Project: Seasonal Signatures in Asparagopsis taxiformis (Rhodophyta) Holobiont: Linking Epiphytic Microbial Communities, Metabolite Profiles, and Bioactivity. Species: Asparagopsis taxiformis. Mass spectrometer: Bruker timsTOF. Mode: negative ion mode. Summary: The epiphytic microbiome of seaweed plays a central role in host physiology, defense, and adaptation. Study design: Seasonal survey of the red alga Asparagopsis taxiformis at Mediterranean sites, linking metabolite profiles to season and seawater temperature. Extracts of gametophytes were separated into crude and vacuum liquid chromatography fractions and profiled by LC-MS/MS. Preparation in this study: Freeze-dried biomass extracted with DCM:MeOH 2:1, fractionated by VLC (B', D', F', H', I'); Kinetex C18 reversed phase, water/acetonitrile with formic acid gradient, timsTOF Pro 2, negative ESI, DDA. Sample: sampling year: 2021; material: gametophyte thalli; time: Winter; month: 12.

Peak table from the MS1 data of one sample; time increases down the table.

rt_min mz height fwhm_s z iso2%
9.73 645.4581 3.6e3 6 - -
9.73 305.0032 3.1e3 19 - -
9.73 560.2791 1.6e3 11 - -
9.73 627.4031 1.5e3 13 - -
9.73 294.1792 1.0e3 17 - -
9.76 429.3367 3.5e3 7 - -
9.76 536.2947 2.9e3 17 - -
9.76 847.5172 1.5e3 15 - -
9.76 687.4859 1.5e3 7 - -
9.79 605.4442 3.4e3 11 1 -
9.79 678.2772 3.3e3 19 - -
9.79 345.0158 3.1e3 17 - -
9.79 517.3885 3.0e3 15 - -
9.79 221.1547 2.9e3 15 - -
9.79 755.5540 2.4e3 11 - -
9.82 459.3481 4.4e3 9 - -
9.82 448.2431 2.5e3 7 - -
9.82 468.2503 2.3e3 7 - -
9.82 517.2637 1.6e3 22 - -
9.82 253.0935 1.2e3 15 - -
9.85 473.2816 3.5e3 7 - -
9.85 711.5262 2.6e3 7 - -
9.85 648.2484 2.0e3 9 - -
9.89 383.2437 3.2e3 9 - -
9.89 649.4350 2.2e3 7 - -
9.89 563.2484 2.1e3 34 - -
9.89 1002.3513 1.8e3 22 - -
9.89 343.2200 1.6e3 7 - -
9.89 471.2734 1.2e3 11 - -
9.89 565.2463 1.2e3 13 - -
9.89 465.3594 1.1e3 15 - -
9.92 523.3474 4.2e3 9 - -
9.92 942.5633 4.2e3 7 - -
9.92 587.4354 4.2e3 7 - -
9.92 691.5359 3.0e3 9 - -
9.92 284.7301 2.7e3 7 - -
9.92 381.3375 2.6e3 11 - -
9.92 237.9155 2.2e3 17 - -
9.92 731.4447 2.0e3 15 - -
9.92 457.2580 1.7e3 17 - -
9.92 411.2570 1.4e3 53 - -
9.92 1004.3483 1.4e3 11 - -
9.92 591.2007 1.2e3 17 - -
9.95 395.2432 3.4e3 8 - -
9.95 667.5000 2.4e3 11 - -
9.95 521.3286 1.4e3 7 - -
9.98 538.1548 3.5e3 8 - -
9.98 534.1593 3.5e3 9 - -
9.98 705.5816 2.7e3 26 - -
9.98 421.2810 1.9e3 85 - -
10.01 477.3581 1.5e3 11 - -
10.04 753.4347 4.1e3 8 - -
10.04 556.4581 3.6e3 11 - -
10.04 619.4228 3.3e3 11 - -
10.04 429.3370 2.5e3 8 - -
10.04 639.5747 2.3e3 15 - -
10.04 239.0608 2.1e3 28 - -
10.04 445.3676 1.4e3 13 - -
10.04 719.4855 1.3e3 11 - -
10.07 883.5216 2.7e3 43 1 -
10.07 717.4682 2.0e3 25 - -
10.07 778.5331 1.9e3 13 - -
10.07 352.2052 1.5e3 43 - -
10.07 236.1055 1.4e3 38 - -
10.07 301.2176 1.2e3 8 - -
10.10 633.4388 3.7e3 8 - -
10.10 626.2712 3.3e3 15 - -
10.10 406.2880 3.2e3 71 - -
10.10 555.2669 2.9e3 128 - -
10.10 754.4870 2.0e3 13 - -
10.14 832.3232 4.0e3 38 1 -
10.14 734.3096 3.3e3 9 - -
10.14 818.3078 2.6e3 39 - -
10.14 124.9244 2.2e3 34 - -
10.14 466.3099 2.0e3 43 - -
10.14 702.3060 1.7e3 8 - -
10.14 140.9382 1.5e3 11 - -
10.14 378.2958 1.4e3 32 - -
10.14 294.1800 1.4e3 32 - -
10.17 442.2647 3.3e3 43 - -
10.17 528.4274 3.0e3 11 1 -
10.17 505.3884 2.1e3 17 - -
10.17 574.4316 1.9e3 9 - -
10.17 873.4921 1.6e3 26 - -
10.17 623.4854 1.4e3 9 - -
10.17 687.4967 1.4e3 13 - -
10.17 688.4257 1.3e3 17 - -
10.20 345.2809 4.1e3 21 - -
10.20 335.2958 3.9e3 23 - -
10.20 588.4479 2.2e3 11 - -
10.20 562.4551 2.1e3 13 - -
10.20 138.9402 1.9e3 15 - -
10.20 725.4544 1.4e3 13 - -
10.23 718.5113 2.1e3 15 - -
10.23 435.2968 2.0e3 103 - -
10.23 176.9492 1.3e3 17 - -
10.23 688.2600 1.1e3 25 - -
10.26 989.3679 2.7e3 11 - -
10.26 965.3217 2.5e3 8 - -
10.26 457.3680 2.2e3 13 - -
10.26 126.9220 2.2e3 34 - -
10.26 965.4285 1.9e3 21 - -
10.26 556.2694 1.5e3 47 - -
10.26 357.2467 1.5e3 19 - -
10.26 495.3173 1.2e3 17 - -
10.29 391.0210 4.0e3 15 - -
10.29 613.4472 1.9e3 19 - -
10.29 689.3163 1.8e3 28 - -
10.29 1013.6038 1.6e3 11 - -
10.29 733.4678 1.4e3 9 - -
10.32 332.2952 4.2e3 21 - -
10.32 476.2758 3.9e3 17 1 -
10.32 670.5069 3.9e3 8 - -
10.32 803.4929 3.0e3 9 - -
10.32 641.3057 2.0e3 21 - -
10.32 657.4598 1.7e3 15 - -
10.32 623.4523 1.7e3 8 - -
10.36 681.4758 3.0e3 11 - -
10.36 459.3271 2.7e3 17 - -
10.36 631.4611 2.5e3 19 - -
10.39 420.1526 1.6e3 15 - -
10.39 395.3533 1.2e3 11 - -
10.42 911.5523 4.2e3 17 1 -
10.42 887.5067 2.0e3 15 - -
10.42 144.9649 1.8e3 87 - -
10.42 688.9630 1.2e3 13 - -
10.42 702.4896 1.1e3 19 - -
10.45 216.8331 3.7e3 133 - -
10.45 647.4562 3.2e3 9 - -
10.45 853.5320 1.4e3 11 - -
10.48 657.4734 2.8e3 9 - -
10.48 539.4319 2.7e3 9 - -
10.48 397.3691 2.4e3 8 - -
10.48 582.3590 2.2e3 89 - -
10.48 749.4637 1.8e3 9 - -
10.48 239.0940 1.7e3 38 - -
10.48 404.3277 1.4e3 11 - -
10.48 735.4459 1.3e3 11 - -
10.48 736.5285 1.3e3 19 - -
10.48 308.1976 1.1e3 13 - -
10.51 662.3271 3.1e3 9 - -
10.51 833.6772 2.8e3 93 - -
10.51 214.8351 1.9e3 92 - -
10.51 132.9002 1.7e3 19 - -
10.51 622.4783 1.4e3 15 - -
10.54 607.4569 3.8e3 15 1 -
10.54 609.3937 3.4e3 8 - -
10.54 461.3621 2.8e3 8 - -
10.54 367.2620 2.8e3 47 - -
10.54 665.4897 2.2e3 94 - -
10.54 218.8310 2.2e3 101 - -
10.54 366.2679 1.9e3 49 - -
10.58 733.4674 2.1e3 21 - -
10.58 489.3804 1.4e3 40 - -
10.58 674.5023 1.4e3 8 - -
10.61 621.4772 4.4e3 26 - -
10.61 563.4337 1.9e3 19 - -
10.61 729.4360 1.8e3 13 - -
10.64 182.9888 4.3e3 185 - -
10.64 328.2860 4.1e3 9 - -
10.64 726.2601 3.9e3 11 - -
10.64 710.2650 3.3e3 28 - -
10.64 595.4360 2.5e3 8 - -
10.64 750.3047 2.4e3 11 - -
10.64 695.4755 2.0e3 24 - -
10.64 487.3651 1.9e3 40 - -
10.67 555.4261 4.1e3 7 - -
10.67 833.4868 4.0e3 7 - -
10.67 805.5106 3.6e3 17 1 -
10.67 687.4258 2.4e3 9 - -
10.67 365.2850 2.2e3 11 - -
10.67 807.5242 2.1e3 21 - -
10.67 511.2608 2.1e3 112 - -
10.67 688.4284 1.9e3 13 - -
10.67 751.5372 1.8e3 23 - -
10.67 746.3459 1.8e3 23 - -
10.67 827.5517 1.7e3 25 - -
10.67 171.1027 1.6e3 21 - -
10.70 515.2817 4.0e3 67 - -
10.70 725.5189 3.5e3 7 - -
10.70 421.1487 2.5e3 99 - -
10.70 477.3875 2.4e3 65 - -
10.70 549.4249 2.4e3 78 - -
10.70 540.3290 2.0e3 52 - -
10.70 779.5746 1.8e3 45 - -
10.70 451.4523 1.7e3 47 - -
10.73 737.4691 4.2e3 61 1 48
10.73 479.3053 4.1e3 66 1 68
10.73 845.6362 3.4e3 46 1 -
10.73 357.3199 3.2e3 49 - -
10.73 647.3066 3.0e3 53 - -
10.73 578.4196 2.4e3 15 - -
10.73 565.4472 2.4e3 13 - -
10.73 742.6556 2.3e3 37 - -
10.73 733.4352 2.2e3 59 - -
10.73 502.4192 2.1e3 64 - -
10.73 659.3798 2.0e3 41 - -
10.73 420.1534 1.9e3 9 - -
10.73 708.6498 1.9e3 15 - -
10.73 586.3625 1.9e3 63 - -
10.73 702.4796 1.8e3 23 - -
10.73 691.5227 1.8e3 59 - -
10.73 703.4586 1.8e3 33 - -
10.73 867.5457 1.7e3 38 - -
10.73 717.4741 1.6e3 13 - -
10.76 172.9581 4.3e3 44 - -
10.76 755.5284 3.7e3 37 1 -
10.76 705.4742 3.7e3 29 1 -
10.76 718.9612 3.3e3 11 - -
10.76 718.8274 3.2e3 13 - -
10.76 718.8578 3.1e3 13 - -
10.76 320.9988 2.9e3 11 - -
10.76 905.4618 2.9e3 8 - -
10.76 542.4429 2.9e3 17 - -
10.76 719.7791 2.9e3 15 - -
10.76 718.6563 2.9e3 13 3 -
10.76 719.9790 2.6e3 13 - -
10.76 728.6403 2.6e3 40 - -
10.76 673.5051 2.6e3 41 - -
10.76 669.6052 2.5e3 40 - -
10.76 773.6340 2.4e3 53 - -
10.76 724.4565 2.4e3 94 - -
10.76 455.2712 2.3e3 61 - -
10.76 704.9446 2.1e3 13 - -
10.76 657.3351 2.1e3 39 - -
10.76 174.0772 2.1e3 44 - -
10.76 704.4636 2.0e3 11 - -
10.76 732.4407 2.0e3 23 - -
10.76 720.1605 2.0e3 13 3 -
10.76 765.5563 2.0e3 35 - -
10.76 720.4589 2.0e3 15 - -
10.76 704.9744 1.9e3 9 - -
10.76 625.3996 1.9e3 65 - -
10.76 609.4381 1.8e3 7 - -
10.76 421.2815 1.5e3 27 - -
10.79 875.4516 4.4e3 8 - -
10.79 837.5367 4.4e3 24 1 -
10.79 877.4505 4.2e3 9 - -
10.79 718.6944 4.2e3 13 3 -
10.79 718.8700 3.6e3 13 - -
10.79 718.7573 3.6e3 13 - -
10.79 718.9025 3.5e3 11 - -
10.79 719.7629 3.5e3 13 - -
10.79 718.7934 3.4e3 11 3 -
10.79 719.7259 3.4e3 11 2 -
10.79 718.9259 3.4e3 15 - -
10.79 719.8478 3.3e3 13 - -
10.79 718.6675 3.2e3 7 3 -
10.79 425.1857 3.2e3 55 - -
10.79 661.5795 3.0e3 15 - -
10.79 719.4533 2.9e3 28 3 -
10.79 491.3235 2.9e3 13 - -
10.79 1173.7606 2.7e3 11 - -
10.79 720.0822 2.6e3 11 - -
10.79 656.4262 2.3e3 7 - -
10.79 121.0296 2.3e3 57 - -
10.79 704.6751 2.0e3 8 2 -
10.79 705.6397 1.8e3 11 - -
10.79 704.7022 1.7e3 8 3 -
10.79 744.6275 1.6e3 11 - -
10.83 539.3267 3.9e3 77 - -
10.83 718.7219 3.4e3 11 - -
10.83 383.1749 3.1e3 76 - -
10.83 718.9375 3.0e3 17 - -
10.83 720.0182 2.7e3 11 - -
10.83 718.4819 2.3e3 15 - -
10.86 681.4126 4.3e3 9 - -
10.86 194.9062 4.1e3 45 - -
10.86 569.2828 2.3e3 57 - -
10.86 717.4368 2.2e3 9 - -
10.86 757.5248 1.9e3 40 - -
10.86 601.3551 1.8e3 68 - -
10.86 737.5630 1.7e3 39 - -
10.86 839.4985 1.5e3 15 - -
10.89 1119.7136 4.0e3 8 - -
10.89 731.4425 3.9e3 37 1 -
10.89 311.1177 3.0e3 73 - -
10.89 717.5743 2.9e3 46 - -
10.89 683.4223 1.5e3 30 - -
10.92 501.4167 4.4e3 65 - -
10.92 299.0449 3.8e3 89 - -
10.92 562.4416 2.3e3 59 - -
10.92 755.4301 1.7e3 32 - -
10.92 736.5295 1.6e3 23 - -
10.95 723.4547 4.1e3 90 - -
10.95 525.3107 3.8e3 86 - -
10.95 510.2631 3.2e3 57 - -
10.95 418.3436 2.9e3 59 - -
10.95 145.0327 2.0e3 65 - -
10.98 411.3484 4.5e3 13 - -
10.98 172.8431 2.9e3 62 - -
10.98 406.2886 1.3e3 11 - -
11.02 443.1416 3.0e3 66 - -
11.02 363.1850 3.0e3 99 - -
11.02 288.7786 2.9e3 35 - -
11.02 531.3731 2.7e3 77 - -
11.02 833.5328 2.6e3 9 - -
11.02 873.5033 2.6e3 21 1 -
11.02 218.8312 2.2e3 37 - -
11.02 763.5764 2.2e3 75 - -
11.02 770.4889 1.7e3 26 - -
11.02 392.3112 1.6e3 27 - -
11.02 410.2653 1.5e3 13 - -
11.05 680.6199 3.6e3 39 1 -
11.05 237.0988 3.4e3 66 - -
11.05 365.2187 3.1e3 84 - -
11.05 735.5274 2.8e3 74 - -
11.05 114.9493 2.6e3 22 - -
11.05 809.4807 2.4e3 11 - -
11.05 760.6205 2.0e3 30 - -
11.05 196.8430 2.0e3 50 - -
11.05 214.8354 1.8e3 25 - -
11.05 357.2467 1.6e3 38 - -
11.05 873.4565 1.6e3 14 - -
11.05 198.8401 1.5e3 16 - -
11.05 871.4571 1.5e3 14 - -
11.08 403.3250 4.3e3 84 1 -
11.08 101.9337 3.7e3 64 - -
11.08 141.0171 3.5e3 58 - -
11.08 645.5139 2.5e3 67 - -
11.08 778.4846 2.5e3 31 - -
11.08 838.5060 2.4e3 25 1 -
11.08 131.9445 2.4e3 32 - -
11.08 615.4640 2.3e3 16 - -
11.08 814.4619 2.1e3 29 - -
11.08 702.3051 2.0e3 18 - -
11.08 302.9874 1.9e3 7 - -
11.08 308.1979 1.4e3 25 - -
11.10 759.5088 4.2e3 32 - -
11.10 425.3638 3.9e3 20 - -
11.10 761.5739 3.8e3 59 - -
11.10 806.5587 3.1e3 12 - -
11.10 187.8772 2.9e3 37 - -
11.10 565.4426 2.7e3 17 - -
11.10 253.0936 2.7e3 72 - -
11.10 709.4900 2.6e3 45 1 -
11.10 611.4655 2.5e3 14 - -
11.10 692.5798 2.4e3 87 - -
11.10 692.2658 2.4e3 6 - -
11.10 320.9984 2.1e3 13 - -
11.10 747.5454 2.1e3 24 - -
11.10 735.4854 1.9e3 10 - -
11.10 749.5437 1.9e3 43 - -
11.10 746.5411 1.9e3 9 - -
11.10 740.6420 1.8e3 18 - -
11.10 526.3126 1.8e3 45 - -
11.10 689.0193 1.4e3 16 - -
11.13 411.3846 3.7e3 9 - -
11.13 621.4814 2.8e3 25 - -
11.13 838.5396 2.6e3 18 1 -
11.13 824.4903 2.3e3 23 1 -
11.13 805.5471 2.2e3 12 - -
11.13 726.6258 1.8e3 27 - -
11.13 688.2686 1.7e3 19 - -
11.13 170.8448 1.4e3 18 - -
11.13 688.9314 1.4e3 10 - -
11.13 277.1828 1.3e3 8 - -
11.15 1043.4159 3.4e3 18 1 53
11.15 919.4442 3.1e3 10 - -
11.15 759.6175 3.0e3 69 - -
11.15 154.9476 2.9e3 60 - -
11.15 1019.3708 2.8e3 16 - -
11.15 1021.3690 2.6e3 9 - -
11.15 127.0014 2.5e3 67 - -
11.15 1029.4003 2.3e3 16 - -
11.15 144.9648 2.1e3 38 - -
11.15 549.4529 2.0e3 7 - -
11.15 659.4304 2.0e3 6 - -
11.15 232.9253 1.8e3 17 - -
11.15 702.4985 1.7e3 10 - -
11.15 689.4516 1.3e3 12 - -
11.18 497.4329 3.9e3 11 - -
11.18 597.4526 3.0e3 10 - -
11.18 760.5111 2.6e3 36 1 -
11.18 762.5779 2.5e3 67 - -
11.18 343.0199 2.0e3 6 - -
11.18 433.2635 1.9e3 96 - -
11.18 487.4020 1.9e3 17 - -
11.18 674.3938 1.8e3 9 - -
11.18 688.8888 1.2e3 9 - -
11.20 688.3621 1.4e3 18 - -
11.20 559.4374 1.3e3 10 - -
11.23 827.5884 2.1e3 23 - -
11.23 688.4291 1.5e3 12 - -
11.25 850.5063 4.1e3 19 1 -
11.25 864.5218 3.4e3 23 1 -
11.25 666.3031 2.5e3 12 - -
11.25 842.4842 2.2e3 46 - -
11.25 239.0943 2.2e3 48 - -
11.25 708.2525 1.8e3 7 - -
11.25 359.2631 1.4e3 10 - -
11.25 689.0910 1.4e3 19 - -
11.25 292.8926 1.4e3 9 - -
11.25 688.0848 1.2e3 9 - -
11.28 556.3016 4.3e3 9 - -
11.28 405.0369 3.8e3 12 - -
11.28 837.5366 3.6e3 20 - -
11.28 804.5006 3.5e3 19 1 -
11.28 391.0212 3.3e3 9 - -
11.28 305.0036 2.5e3 8 - -
